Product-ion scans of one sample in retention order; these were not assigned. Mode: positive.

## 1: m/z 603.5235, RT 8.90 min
108.0631 (98), 110.1025 (76), 129.9888 (143), 151.1107 (86), 154.0459 (65), 156.1956 (82), 158.9635 (90), 164.9308 (101), 172.1198 (68), 195.0675 (67), 197.9749 (75), 216.9277 (92), 221.9767 (73), 226.9520 (192), 237.1108 (63), 238.0763 (103), 238.9823 (71), 244.8712 (63), 259.1702 (81), 265.9637 (125), 301.1835 (78), 315.7915 (78), 317.1750 (263), 319.1869 (999), 320.1887 (157), 333.1736 (70), 345.2039 (98), 345.2501 (105), 362.9069 (78), 366.1237 (84), 559.3943 (70), 573.4072 (65), 600.0809 (105), 601.4401 (146), 601.5323 (92), 603.5278 (82)

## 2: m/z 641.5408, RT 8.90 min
90.9767 (115), 91.9581 (117), 109.1053 (123), 155.0892 (125), 197.9806 (112), 211.1010 (130), 226.9460 (152), 233.0754 (554), 249.1058 (123), 265.2527 (115), 281.2961 (133), 303.1775 (128), 311.2846 (213), 331.1440 (136), 333.1656 (280), 357.1914 (112), 358.9979 (152), 359.2182 (179), 361.2140 (179), 365.1389 (115), 385.2373 (999), 385.3917 (109), 386.2375 (477), 387.2167 (157), 388.2388 (109), 389.2229 (226), 397.0731 (112), 430.9358 (152), 474.5549 (125), 543.4760 (109), 567.3784 (152), 574.4910 (160), 633.4371 (123), 638.7684 (157), 639.3566 (139), 639.4626 (210)

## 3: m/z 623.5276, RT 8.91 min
65.0869 (88), 67.0344 (81), 91.0510 (76), 93.0716 (122), 106.0717 (71), 109.0974 (79), 120.0672 (69), 133.1003 (88), 145.1006 (118), 146.1079 (69), 147.1154 (84), 157.1053 (82), 160.1320 (81), 161.1332 (115), 175.1494 (85), 187.1497 (91), 201.1677 (71), 211.0958 (999), 212.0935 (188), 217.0017 (69), 219.0659 (69), 259.1711 (81), 263.1624 (69), 274.2512 (87), 290.2893 (69), 301.2921 (118), 302.2893 (75), 311.2965 (78), 313.2851 (88), 329.3311 (79), 362.9167 (69), 369.2097 (69), 395.3657 (290), 397.3637 (73), 514.3715 (73), 621.4589 (93)

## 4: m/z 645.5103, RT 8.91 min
53.0080 (136), 148.1170 (126), 154.1057 (161), 158.9645 (131), 161.1332 (131), 168.0797 (136), 223.0869 (120), 233.0761 (999), 234.0731 (227), 235.0776 (153), 249.1317 (134), 283.8475 (177), 298.2577 (123), 299.1616 (120), 327.8892 (161), 331.8838 (142), 334.1687 (128), 336.1941 (136), 347.2437 (147), 361.1916 (227), 361.2213 (158), 363.2070 (224), 385.2341 (213), 386.2359 (330), 387.2244 (202), 417.3331 (131), 438.7370 (128), 472.5487 (166), 570.9879 (136), 577.3395 (120), 591.3853 (147), 599.4108 (123), 600.4191 (123), 643.4475 (412), 643.4910 (442), 643.9576 (136)

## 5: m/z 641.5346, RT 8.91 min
93.0658 (170), 95.0891 (166), 116.1000 (177), 161.1507 (156), 167.0064 (146), 173.1445 (177), 202.1100 (153), 220.0618 (153), 227.9454 (139), 232.9291 (153), 233.0775 (999), 255.2103 (166), 257.1518 (150), 295.1590 (200), 307.1559 (166), 307.1835 (143), 311.3102 (150), 327.2198 (156), 327.8352 (150), 329.2661 (211), 332.1628 (166), 333.1688 (398), 357.2004 (150), 359.2287 (197), 359.2629 (160), 361.1925 (299), 361.2311 (248), 363.2314 (187), 385.2374 (642), 386.2359 (265), 387.2394 (170), 389.2233 (299), 417.2884 (150), 609.9141 (224), 630.4500 (143), 639.4429 (248)

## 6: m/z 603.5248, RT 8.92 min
59.0797 (98), 105.0685 (85), 113.0541 (85), 125.0866 (121), 129.9823 (92), 130.0047 (85), 160.9664 (94), 164.9237 (134), 171.9769 (94), 206.9045 (104), 226.9477 (170), 230.9818 (83), 259.1618 (104), 261.8414 (107), 265.9656 (143), 278.1442 (85), 287.9532 (104), 291.1844 (100), 291.2285 (85), 293.2211 (92), 301.1795 (107), 317.1741 (173), 319.1862 (999), 320.1929 (426), 321.2117 (89), 323.1856 (113), 329.2028 (85), 343.2237 (119), 345.2010 (126), 346.2099 (187), 362.9169 (100), 445.3595 (94), 533.4371 (92), 600.4807 (85), 601.4386 (281), 601.5500 (94)

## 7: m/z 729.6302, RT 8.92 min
226.9559 (276), 262.2513 (226), 361.2402 (161), 416.4683 (180), 419.2095 (276), 422.2262 (233), 443.2690 (233), 445.2521 (158), 469.2792 (195), 474.2990 (168), 475.3087 (211), 493.3135 (177), 593.2438 (168), 623.5387 (183), 645.4412 (493), 646.4446 (310), 685.4434 (304), 686.4449 (161), 687.4584 (366), 696.4731 (205), 697.4810 (174), 698.4819 (838), 698.6001 (161), 698.9828 (825), 699.1008 (164), 699.3887 (177), 699.4934 (239), 705.4930 (195), 706.1422 (174), 725.4872 (363), 725.5477 (289), 726.5176 (195), 726.5754 (223), 727.0142 (282), 727.5151 (999), 728.0176 (341)

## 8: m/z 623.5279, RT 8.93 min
105.0672 (104), 117.0706 (96), 121.1046 (86), 129.0746 (96), 132.0945 (155), 145.0953 (206), 147.1161 (157), 157.1014 (100), 159.1155 (180), 173.1316 (102), 173.1494 (90), 173.8178 (102), 184.1118 (88), 185.1290 (90), 201.1897 (102), 207.1335 (88), 211.0334 (94), 211.0947 (999), 212.1026 (176), 226.9589 (96), 231.1028 (118), 239.2632 (102), 241.2025 (114), 243.1266 (92), 285.1256 (118), 289.2977 (92), 312.3006 (92), 316.2312 (88), 323.2752 (96), 345.1941 (165), 371.2340 (94), 395.3691 (435), 582.3582 (104), 599.8252 (125), 600.0980 (90), 621.4714 (255)

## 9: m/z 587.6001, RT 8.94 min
105.0685 (139), 129.9889 (191), 158.9671 (330), 191.1830 (117), 212.9637 (111), 217.1542 (130), 226.9537 (150), 242.1601 (114), 249.1759 (142), 265.1470 (128), 265.9662 (117), 275.1742 (114), 276.1217 (117), 277.1338 (119), 301.1786 (672), 303.1591 (175), 303.1943 (347), 305.1712 (999), 305.2320 (114), 306.1726 (178), 313.2874 (125), 317.2009 (155), 319.1862 (142), 334.2102 (111), 347.2111 (130), 347.2365 (214), 349.2292 (130), 381.0063 (119), 390.2216 (111), 403.2324 (108), 473.9810 (169), 529.8658 (114), 567.4822 (133), 584.8755 (136), 585.4434 (805), 585.9580 (180)

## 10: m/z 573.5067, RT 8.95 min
91.0531 (62), 97.0907 (67), 107.0512 (78), 117.9798 (82), 133.0969 (60), 135.1211 (63), 136.9720 (63), 145.1005 (66), 153.0554 (67), 157.1016 (88), 160.1269 (62), 163.1074 (155), 163.1379 (60), 164.1528 (62), 179.1453 (75), 183.1178 (76), 183.1410 (72), 203.0632 (59), 261.1461 (999), 275.1602 (94), 288.1566 (72), 290.1563 (69), 301.1692 (82), 332.1400 (63), 388.6700 (60), 402.9353 (62), 411.3620 (283), 412.3649 (251), 414.0721 (66), 553.3438 (59), 570.0532 (95), 570.3940 (103), 570.7306 (151), 571.0602 (150), 571.4139 (59)

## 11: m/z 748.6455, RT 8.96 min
83.9557 (445), 158.9564 (531), 170.1169 (398), 185.0442 (460), 201.0563 (367), 215.1799 (413), 216.9248 (656), 226.9526 (999), 267.2223 (398), 289.1883 (398), 317.2209 (382), 323.1821 (421), 344.2365 (398), 363.1658 (468), 366.0820 (413), 403.2380 (437), 451.2188 (390), 465.1971 (375), 471.2944 (390), 489.3055 (413), 491.3069 (413), 663.9962 (460), 693.3396 (445), 713.2486 (491), 724.8302 (686), 725.1766 (375), 744.4941 (429), 744.5452 (437), 744.5856 (570), 744.8326 (421), 745.0222 (664), 745.1813 (468), 745.5231 (850), 746.0011 (593), 746.5020 (726), 746.5413 (515)

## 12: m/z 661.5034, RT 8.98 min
175.0360 (119), 189.1861 (124), 205.9100 (122), 221.0656 (124), 225.0959 (127), 235.0885 (116), 249.1112 (190), 265.9594 (122), 305.1375 (135), 321.1827 (130), 333.1687 (177), 342.2329 (132), 346.2028 (114), 347.2080 (140), 349.1934 (156), 361.2029 (119), 362.2384 (137), 363.2384 (114), 365.1339 (230), 375.2577 (153), 376.2268 (127), 377.2295 (209), 390.8770 (148), 401.1855 (135), 403.2437 (516), 404.2460 (360), 429.2664 (119), 443.3468 (132), 524.8232 (116), 550.3410 (130), 646.5024 (174), 658.0002 (132), 658.5009 (127), 659.4818 (497), 659.6029 (143), 661.4955 (999)

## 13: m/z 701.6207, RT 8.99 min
156.9523 (207), 156.9847 (153), 158.9655 (474), 200.9495 (178), 226.9527 (792), 247.1314 (178), 249.1407 (159), 294.2118 (156), 311.2079 (162), 317.1636 (153), 343.2404 (245), 345.2311 (245), 347.2172 (213), 378.3666 (165), 379.2514 (188), 392.2482 (207), 401.2366 (239), 402.2258 (226), 403.2378 (149), 409.2835 (169), 415.2146 (337), 417.2312 (302), 432.9203 (156), 443.2769 (220), 445.3062 (210), 469.3080 (159), 515.8506 (184), 551.9703 (191), 581.3831 (181), 640.4291 (156), 697.0441 (149), 697.7794 (181), 698.4865 (891), 698.9868 (999), 699.4948 (500)

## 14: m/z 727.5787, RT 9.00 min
193.0793 (264), 199.9870 (284), 226.9552 (294), 262.2498 (928), 263.2625 (421), 265.9655 (390), 320.8652 (360), 443.2276 (309), 445.2524 (502), 447.2711 (325), 459.9469 (299), 546.5166 (314), 556.3624 (279), 592.3726 (340), 659.4856 (314), 662.5032 (431), 668.0836 (274), 673.4811 (299), 685.4338 (740), 686.4506 (345), 689.7201 (259), 694.4702 (289), 705.4813 (649), 706.1392 (512), 706.4698 (487), 706.5331 (274), 706.8271 (573), 709.4865 (309), 723.4979 (370), 723.5556 (999), 724.5214 (309), 724.5768 (441), 724.8406 (751), 725.1558 (461), 725.5095 (841), 725.8385 (502)

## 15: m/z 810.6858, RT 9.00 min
93.0735 (324), 129.9892 (708), 158.9638 (655), 158.9996 (370), 177.0547 (337), 190.9465 (311), 197.9758 (370), 226.9552 (655), 255.1850 (317), 265.9641 (999), 297.1428 (298), 333.2039 (331), 391.1924 (291), 455.2846 (370), 469.9380 (304), 497.9977 (324), 500.3195 (298), 513.3259 (377), 530.3268 (291), 555.3211 (317), 555.3770 (450), 627.4730 (291), 631.9241 (298), 633.4246 (311), 690.4723 (291), 705.9835 (337), 710.5294 (291), 742.5231 (403), 773.3081 (317), 778.0489 (417), 779.4973 (311), 807.5734 (350)

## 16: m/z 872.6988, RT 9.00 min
191.0674 (244), 197.9730 (239), 226.9540 (999), 266.9633 (273), 315.2241 (263), 317.1729 (248), 336.9312 (331), 352.9140 (278), 362.9265 (482), 371.1688 (258), 401.9356 (278), 403.1125 (248), 430.2731 (239), 430.9121 (843), 566.8945 (385), 587.3577 (336), 603.4735 (253), 605.9117 (253), 623.5440 (244), 671.4626 (224), 701.5364 (248), 786.5474 (248), 789.9754 (239), 810.5948 (302), 810.6432 (248), 844.0901 (458), 844.5844 (419), 868.6429 (317), 869.5193 (395), 869.6370 (785), 870.0903 (322), 870.5889 (292), 870.6492 (838), 870.7110 (390)

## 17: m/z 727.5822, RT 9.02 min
157.1093 (273), 158.9606 (408), 226.8475 (260), 226.9563 (305), 233.1138 (246), 262.2831 (260), 376.0569 (260), 401.9624 (251), 415.2185 (345), 417.2212 (242), 418.7634 (260), 443.3023 (287), 445.2551 (349), 470.9454 (264), 527.2264 (255), 573.4603 (313), 658.3774 (269), 659.5225 (291), 670.7831 (273), 685.4339 (421), 686.4353 (287), 689.4808 (345), 705.4854 (242), 706.1403 (582), 706.8399 (502), 712.9839 (278), 719.4178 (246), 723.5186 (506), 723.5670 (336), 723.7499 (246), 724.5778 (618), 724.8314 (999), 725.1682 (851), 725.5081 (592), 725.5823 (381), 725.8417 (345)

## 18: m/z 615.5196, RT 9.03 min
97.9962 (111), 116.9605 (100), 120.0888 (100), 129.9840 (92), 133.1017 (92), 151.9725 (96), 177.0093 (87), 182.1120 (85), 197.9781 (98), 212.7716 (107), 235.2897 (142), 236.1293 (94), 301.1403 (96), 302.1276 (83), 303.1627 (111), 307.1935 (168), 307.9365 (105), 317.1706 (999), 318.1760 (105), 324.1294 (118), 347.2233 (105), 357.2018 (233), 361.2348 (89), 412.3182 (120), 424.3241 (102), 426.1899 (83), 528.8303 (85), 545.3559 (89), 547.4104 (85), 567.4428 (94), 571.3988 (107), 591.4422 (85), 612.2281 (85), 612.6415 (92), 612.9221 (102), 613.5076 (98)

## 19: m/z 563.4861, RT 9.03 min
90.9769 (407), 108.0529 (273), 141.8794 (325), 144.8652 (203), 158.9601 (656), 161.0569 (285), 207.1015 (250), 217.1096 (261), 226.9533 (999), 233.1503 (221), 261.1270 (232), 265.1657 (232), 265.2531 (174), 265.9593 (203), 278.1801 (180), 283.1907 (197), 298.2812 (174), 310.3048 (325), 311.3166 (244), 324.1974 (256), 357.1132 (244), 360.8809 (250), 365.1393 (221), 366.1243 (192), 367.9758 (174), 425.3037 (197), 460.3253 (244), 487.4031 (273), 545.3187 (186), 559.5550 (174), 560.5071 (290), 560.5528 (447), 561.3458 (209), 561.4131 (203), 561.5250 (296), 561.8812 (290)

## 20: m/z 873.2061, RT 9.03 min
196.1441 (214), 203.0663 (209), 221.0862 (209), 226.9508 (999), 265.9675 (305), 294.9395 (331), 301.2144 (201), 369.1974 (209), 430.9084 (597), 431.9194 (266), 488.3211 (205), 503.3759 (222), 545.6067 (222), 559.5166 (301), 575.2856 (201), 585.3163 (205), 600.0281 (240), 605.9032 (515), 615.3897 (222), 642.4787 (236), 654.9684 (231), 667.0698 (231), 676.5238 (236), 735.4970 (205), 750.9854 (222), 803.6754 (222), 804.5324 (218), 810.6525 (231), 841.5145 (227), 843.0669 (205), 844.1308 (284), 869.6377 (898), 869.7327 (314), 870.6252 (668), 870.6943 (397), 871.6155 (606)

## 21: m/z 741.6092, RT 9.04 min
128.0551 (81), 129.9869 (169), 158.9664 (128), 217.0510 (85), 226.9489 (176), 227.9470 (81), 252.2135 (79), 261.1720 (76), 265.9608 (100), 267.1804 (73), 305.1234 (103), 343.2320 (76), 359.2056 (81), 375.2129 (74), 420.2337 (78), 429.2538 (127), 439.2528 (79), 470.2034 (78), 479.3675 (74), 485.2879 (999), 485.3517 (139), 485.3858 (81), 486.2799 (296), 487.3051 (81), 489.3121 (128), 531.3347 (81), 572.5131 (89), 629.5453 (73), 633.5031 (71), 682.9823 (84), 690.9505 (87), 690.9594 (73), 707.4830 (85), 716.4660 (71), 739.5139 (97), 739.6825 (114)

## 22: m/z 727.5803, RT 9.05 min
226.9480 (527), 227.9664 (274), 237.0044 (264), 265.9611 (522), 351.0521 (274), 365.1342 (345), 377.2887 (279), 417.2328 (309), 429.2586 (319), 430.8958 (385), 443.2429 (365), 539.3458 (355), 577.2390 (279), 636.5960 (274), 659.5175 (264), 677.5842 (274), 685.4313 (639), 686.4255 (467), 687.4447 (274), 698.1269 (309), 702.6317 (279), 705.8279 (679), 706.1602 (649), 706.4830 (629), 706.8135 (705), 723.5607 (553), 724.1752 (558), 724.5194 (588), 724.5701 (776), 724.8437 (446), 725.0465 (319), 725.1627 (999), 725.5091 (593), 725.8326 (497)

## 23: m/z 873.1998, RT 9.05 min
125.0577 (252), 165.1842 (200), 176.9726 (222), 197.9784 (222), 226.9483 (795), 249.1442 (195), 265.9618 (478), 294.9348 (226), 311.0294 (209), 317.2288 (200), 330.2193 (200), 362.9192 (543), 401.9340 (226), 430.9117 (708), 431.9408 (261), 467.1648 (235), 469.9176 (274), 486.3070 (204), 498.9032 (365), 588.3521 (256), 592.3381 (204), 605.9084 (291), 615.4166 (287), 634.8878 (461), 682.5209 (200), 741.8409 (235), 778.6473 (200), 803.5131 (230), 836.5564 (235), 853.2319 (200), 869.6277 (648), 869.8256 (204), 870.6553 (652), 870.9813 (226), 871.3276 (235), 871.6452 (999)

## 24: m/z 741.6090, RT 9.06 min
129.9923 (222), 174.1586 (217), 197.9756 (231), 203.1460 (203), 226.9517 (353), 264.9103 (226), 265.9586 (809), 268.9682 (249), 294.9345 (321), 338.1914 (222), 361.2292 (393), 401.9333 (294), 405.2229 (253), 428.2539 (217), 437.1854 (231), 458.2975 (213), 461.2994 (213), 469.9230 (321), 472.9030 (276), 485.2891 (999), 486.2847 (235), 489.3199 (203), 669.4631 (262), 672.5218 (267), 672.6086 (208), 711.4986 (249), 720.8090 (226), 722.1631 (262), 725.4533 (217), 728.1553 (217), 729.6854 (348), 737.5833 (430), 739.5003 (402), 739.5543 (380)

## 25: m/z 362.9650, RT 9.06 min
90.9753 (234), 102.9411 (164), 105.0317 (144), 139.0421 (184), 158.9649 (999), 161.0900 (234), 165.0897 (263), 166.0697 (224), 176.8853 (164), 182.0318 (164), 191.1113 (134), 191.2047 (199), 213.1579 (209), 226.9517 (885), 227.9694 (134), 228.9973 (149), 243.1184 (189), 244.1040 (189), 247.1144 (229), 254.1059 (154), 255.0737 (134), 297.0157 (214), 297.1802 (363), 302.8669 (204), 304.1937 (144), 307.1001 (149), 319.2224 (124), 321.0797 (144), 346.2289 (179), 358.1969 (164), 360.2335 (214), 360.3521 (308), 360.8891 (139), 361.1609 (169), 361.1913 (144), 361.2319 (154)

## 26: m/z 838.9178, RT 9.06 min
170.0862 (164), 216.9401 (189), 217.1297 (158), 226.9498 (470), 227.9574 (213), 243.9455 (145), 246.1682 (195), 265.9619 (244), 294.9337 (152), 323.9974 (158), 333.9917 (179), 362.9258 (838), 423.1950 (152), 430.9123 (999), 431.9144 (198), 488.8889 (167), 498.8968 (303), 498.9283 (374), 531.2668 (158), 566.8967 (340), 602.1401 (158), 621.4597 (213), 622.8733 (148), 634.8750 (186), 635.9138 (179), 761.1732 (152), 777.5768 (170), 801.5904 (167), 802.0790 (319), 805.5550 (158), 820.9284 (170), 824.0023 (161), 831.4282 (158), 834.6260 (155), 835.5867 (170), 836.5815 (241)

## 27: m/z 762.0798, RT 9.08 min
129.9983 (70), 203.0617 (80), 217.0806 (83), 226.9514 (173), 297.2122 (73), 337.2352 (74), 338.1232 (74), 352.9001 (70), 365.1361 (92), 401.2433 (71), 430.9800 (83), 453.9080 (79), 475.2905 (70), 489.3261 (82), 505.3167 (71), 529.3134 (70), 556.8518 (70), 617.4679 (70), 635.6003 (71), 690.1921 (74), 699.0125 (70), 705.5130 (107), 727.5114 (999), 728.0103 (766), 728.5073 (157), 729.0115 (108), 729.5186 (105), 741.8893 (95), 747.0926 (80), 758.5196 (96), 758.5807 (162), 759.5265 (205), 759.5688 (325), 760.0535 (135), 760.1955 (74), 760.5436 (169)

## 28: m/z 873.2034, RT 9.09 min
107.0982 (297), 158.9658 (214), 163.0800 (246), 214.1608 (219), 226.9521 (671), 265.9561 (579), 301.0528 (214), 351.2274 (274), 362.9265 (520), 363.2124 (233), 430.9073 (753), 430.9620 (310), 469.9231 (292), 470.9240 (402), 488.9771 (219), 498.8914 (388), 504.4348 (219), 537.9008 (415), 559.5150 (260), 560.4973 (246), 566.8961 (233), 573.8759 (246), 614.4257 (265), 731.4863 (246), 752.9991 (251), 791.5762 (233), 803.2091 (224), 803.6018 (287), 810.5971 (292), 838.6171 (228), 843.5925 (246), 864.3627 (265), 869.6465 (547), 870.2658 (242), 870.6543 (616), 871.6085 (999)

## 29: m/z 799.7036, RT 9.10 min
110.9161 (321), 129.9878 (274), 158.9664 (414), 159.0121 (248), 164.9288 (248), 173.0765 (280), 219.0482 (264), 265.9589 (321), 375.7994 (259), 381.3360 (269), 427.1068 (259), 427.2815 (280), 443.2721 (248), 482.7661 (295), 487.0310 (311), 487.3295 (285), 516.3190 (331), 543.3300 (300), 543.4362 (264), 545.3636 (248), 547.3370 (362), 550.0853 (285), 597.4147 (285), 631.9188 (259), 660.9551 (378), 728.0023 (518), 733.5475 (264), 743.7783 (342), 749.5162 (254), 761.4863 (321), 778.0319 (300), 796.5761 (264), 797.5854 (999), 797.6745 (336), 798.1030 (290), 798.1843 (259)

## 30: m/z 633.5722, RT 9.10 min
90.0538 (113), 120.9710 (135), 158.9671 (352), 185.1330 (121), 207.1420 (166), 226.9505 (999), 227.9544 (121), 228.9493 (113), 251.1666 (118), 262.1504 (129), 267.2719 (129), 275.1773 (110), 279.1500 (115), 317.1657 (138), 319.1948 (115), 345.2049 (127), 349.1955 (141), 349.2353 (121), 361.2379 (217), 362.2315 (129), 365.1281 (121), 377.2927 (172), 387.1751 (160), 430.9042 (152), 457.3871 (155), 458.9109 (146), 589.7278 (138), 597.6546 (115), 601.4232 (110), 601.9598 (158), 603.9227 (144), 609.3985 (118), 609.7471 (129), 629.5266 (138), 630.3691 (110), 631.4819 (428)

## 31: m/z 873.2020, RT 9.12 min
120.9138 (178), 151.1107 (185), 158.9594 (436), 200.1804 (199), 226.9490 (999), 239.1331 (178), 252.1469 (182), 265.9611 (608), 323.2132 (213), 350.1555 (182), 362.9232 (330), 389.2112 (175), 401.9387 (250), 424.6842 (223), 430.9055 (391), 537.9070 (388), 559.5151 (305), 566.9061 (199), 605.8901 (189), 615.4159 (189), 627.8792 (175), 675.5031 (178), 800.9989 (178), 836.5886 (199), 844.0822 (360), 867.7366 (199), 869.1525 (206), 869.6339 (611), 869.6982 (299), 869.7468 (223), 870.3011 (196), 870.6190 (515), 870.6406 (189), 870.6637 (546), 871.3419 (233), 871.6214 (686)

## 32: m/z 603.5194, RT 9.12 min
90.9768 (141), 112.0495 (170), 129.9860 (278), 158.9668 (138), 172.8746 (108), 197.9779 (155), 214.9961 (105), 215.1478 (108), 226.9462 (353), 259.1255 (120), 262.1078 (159), 265.9637 (233), 291.9679 (135), 311.0917 (126), 313.2736 (153), 316.3007 (114), 317.1709 (203), 319.1867 (515), 320.1068 (155), 320.1887 (141), 321.1822 (138), 329.2290 (129), 335.2385 (120), 345.1975 (191), 345.2288 (185), 347.2188 (999), 348.2206 (526), 397.0137 (123), 399.1642 (123), 451.3413 (141), 518.0385 (153), 583.3929 (129), 585.5034 (180), 601.4200 (123), 601.4578 (311), 601.9140 (123)

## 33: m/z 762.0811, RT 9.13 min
187.0938 (57), 226.9529 (123), 265.9637 (68), 267.2028 (57), 302.9768 (57), 353.2619 (63), 362.9257 (57), 385.2044 (63), 402.9633 (66), 479.1928 (55), 561.4375 (64), 651.8416 (63), 693.5259 (78), 695.4794 (56), 705.4843 (76), 725.8585 (62), 726.8071 (59), 727.5022 (999), 727.6146 (65), 728.0067 (751), 728.3580 (64), 728.5068 (486), 728.8564 (63), 729.0072 (166), 729.5173 (65), 741.8160 (65), 744.1936 (72), 744.9587 (66), 745.5091 (67), 757.5891 (58), 758.5406 (79), 758.5757 (98), 759.0417 (78), 759.5527 (201), 760.5360 (172), 760.5776 (111)

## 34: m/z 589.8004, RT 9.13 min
141.0562 (227), 210.7747 (302), 275.1516 (302), 283.2707 (267), 291.2276 (290), 305.1698 (389), 317.0544 (261), 317.2138 (227), 318.9977 (273), 331.2491 (261), 353.2752 (232), 366.1277 (273), 393.2822 (279), 419.2758 (290), 431.2951 (244), 458.3175 (227), 489.4066 (285), 553.0305 (232), 553.3391 (360), 560.9052 (418), 570.3876 (261), 586.4403 (453), 586.4584 (290), 586.4734 (279), 586.6058 (285), 587.3978 (482), 587.4293 (645), 587.4697 (319), 587.5490 (999), 587.9744 (227)

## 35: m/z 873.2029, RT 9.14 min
45.9661 (223), 129.9854 (218), 226.9515 (999), 227.9542 (245), 233.1778 (213), 265.9656 (541), 319.1866 (241), 335.1806 (227), 362.9292 (513), 366.1436 (223), 401.9323 (481), 421.2415 (227), 430.9125 (531), 437.2050 (254), 469.9170 (409), 492.9111 (213), 548.8401 (386), 559.5134 (418), 573.1275 (241), 589.3811 (259), 605.9125 (304), 616.4328 (264), 671.3760 (245), 784.2222 (223), 791.8979 (218), 814.6383 (291), 844.0848 (400), 852.2498 (232), 868.5876 (259), 869.1381 (345), 869.6290 (572), 869.6429 (400), 870.6197 (295), 870.6644 (459), 871.1133 (259), 871.6274 (900)

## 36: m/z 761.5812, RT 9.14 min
226.9541 (160), 281.1500 (69), 314.2005 (71), 351.0369 (63), 362.9363 (75), 391.2704 (69), 430.9102 (81), 486.9008 (94), 527.8663 (69), 537.9146 (64), 643.9316 (68), 682.9724 (63), 689.9696 (72), 691.4904 (67), 692.7973 (69), 705.4756 (64), 706.1989 (63), 706.4838 (80), 712.4801 (69), 715.5514 (63), 717.7925 (80), 727.5077 (999), 728.0090 (676), 728.5087 (315), 728.6055 (71), 729.0139 (111), 729.5131 (75), 729.5515 (61), 741.8046 (61), 757.4950 (109), 757.5594 (276), 757.6417 (75), 758.5591 (320), 758.8427 (60), 759.0650 (183), 759.5684 (261)

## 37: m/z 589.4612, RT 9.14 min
129.9955 (276), 132.9940 (269), 145.1023 (369), 151.0670 (340), 181.0778 (298), 220.8380 (319), 249.9230 (269), 253.1430 (290), 261.1530 (369), 265.9663 (283), 275.1523 (376), 276.1840 (517), 289.1449 (269), 302.1794 (319), 304.9882 (326), 305.1740 (447), 316.2730 (312), 333.1987 (319), 383.1472 (290), 457.3185 (283), 499.4401 (376), 528.7302 (276), 573.6370 (411), 582.2371 (269), 587.4649 (999), 587.5496 (737)

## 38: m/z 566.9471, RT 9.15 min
129.9876 (62), 135.9664 (60), 151.0499 (76), 158.9641 (398), 158.9907 (74), 189.0385 (60), 196.1415 (73), 209.8206 (60), 223.1371 (63), 226.9514 (999), 227.9560 (95), 251.1820 (82), 256.9730 (70), 259.1260 (85), 265.9575 (81), 281.1299 (60), 291.8767 (60), 294.9459 (76), 311.2081 (57), 329.2389 (68), 360.2506 (68), 362.9276 (155), 447.3882 (58), 451.3464 (60), 497.0432 (65), 506.3252 (57), 518.4559 (65), 563.4168 (269), 563.8536 (68), 564.2598 (65), 564.3589 (63), 564.4313 (93), 564.4417 (62), 565.0820 (57), 565.3776 (74), 565.4216 (134)

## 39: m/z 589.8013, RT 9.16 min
158.9689 (327), 218.9270 (372), 226.9511 (372), 265.9572 (372), 275.1629 (365), 302.1797 (301), 303.1923 (660), 317.9241 (327), 333.2025 (596), 339.2553 (372), 365.1248 (423), 432.3403 (307), 554.8741 (359), 555.3568 (295), 560.4482 (307), 570.3730 (525), 570.7055 (314), 578.0495 (314), 585.1759 (301), 586.2250 (391), 587.4540 (852), 587.5016 (493), 587.5472 (999), 588.1103 (365)

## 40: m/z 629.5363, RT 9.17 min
105.0660 (153), 123.0506 (123), 129.9815 (123), 167.1035 (126), 182.9633 (120), 183.0979 (150), 183.1275 (185), 191.0285 (138), 217.1210 (120), 260.2533 (162), 261.1459 (123), 284.1615 (141), 293.1378 (123), 296.0080 (170), 315.1480 (229), 316.1803 (141), 317.1714 (999), 318.1744 (411), 320.1743 (135), 337.1927 (156), 343.2050 (253), 345.2032 (179), 346.1945 (200), 347.2175 (388), 348.2097 (188), 349.1942 (153), 359.2013 (138), 365.1616 (123), 374.2330 (129), 377.2141 (129), 377.2681 (167), 520.6575 (123), 572.4360 (167), 626.4264 (132), 627.4882 (200), 627.5436 (123)

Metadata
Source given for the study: LapTop
Mass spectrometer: maXis
Study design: 47 runs from 96-well plate positions, measured on a maXis instrument.
Project: LapTop v2
